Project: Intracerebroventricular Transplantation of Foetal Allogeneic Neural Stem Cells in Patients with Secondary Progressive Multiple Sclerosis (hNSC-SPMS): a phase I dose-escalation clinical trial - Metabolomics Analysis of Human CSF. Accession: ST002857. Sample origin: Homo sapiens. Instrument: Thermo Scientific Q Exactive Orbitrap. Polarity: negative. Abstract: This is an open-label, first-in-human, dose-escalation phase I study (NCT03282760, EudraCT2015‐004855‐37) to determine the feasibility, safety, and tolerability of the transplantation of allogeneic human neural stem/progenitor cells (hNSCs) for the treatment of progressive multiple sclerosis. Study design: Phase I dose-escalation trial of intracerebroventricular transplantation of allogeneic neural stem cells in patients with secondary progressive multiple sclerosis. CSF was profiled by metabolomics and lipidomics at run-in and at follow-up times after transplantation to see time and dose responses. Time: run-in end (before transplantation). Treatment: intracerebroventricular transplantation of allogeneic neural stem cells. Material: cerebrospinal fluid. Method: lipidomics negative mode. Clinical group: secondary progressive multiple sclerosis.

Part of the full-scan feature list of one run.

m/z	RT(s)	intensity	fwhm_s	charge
151.0059	153	6.5e5	6	-
321.0503	153	5.6e5	5	1
611.1328	153	4.8e5	4	-
301.0057	153	4.7e5	10	-
683.1723	153	3.7e5	5	-
431.0332	153	3.6e5	27	-
431.1236	153	3.5e5	6	-
865.2160	153	3.5e5	4	-
612.1339	153	3.4e5	3	1
438.8275	153	3.1e5	14	-
361.2600	153	3.1e5	6	1
524.1119	153	2.9e5	7	-
833.1886	153	2.5e5	4	-
867.2142	153	2.3e5	4	-
433.0284	153	1.3e5	4	-
358.9934	153	1.2e5	9	-
499.0717	154	1.9e5	6	-
253.2172	154	1.7e5	9	-
343.0528	154	1.5e5	15	-
223.1223	154	1.5e5	6	-
227.0039	154	1.4e5	15	-
447.1188	154	1.1e5	11	-
271.0130	154	1.1e5	8	-
222.6779	155	7.5e5	7	-
239.4457	155	3.8e5	5	-
238.6709	155	2.7e5	6	-
225.3776	155	1.2e5	13	-
223.3762	156	1.1e6	7	-
284.2676	156	9.9e5	4	1
222.6835	156	5.0e5	8	-
135.0468	156	2.2e5	4	-
745.3875	156	1.6e5	4	-
746.3901	156	1.5e5	3	-
238.6771	156	1.3e5	9	-
165.2614	156	1.1e5	6	-
501.0691	156	1.1e5	10	-
225.0073	157	1.0e6	28	-
655.1592	157	5.2e5	5	1
645.1306	157	4.7e5	5	1
241.2169	157	3.6e5	31	-
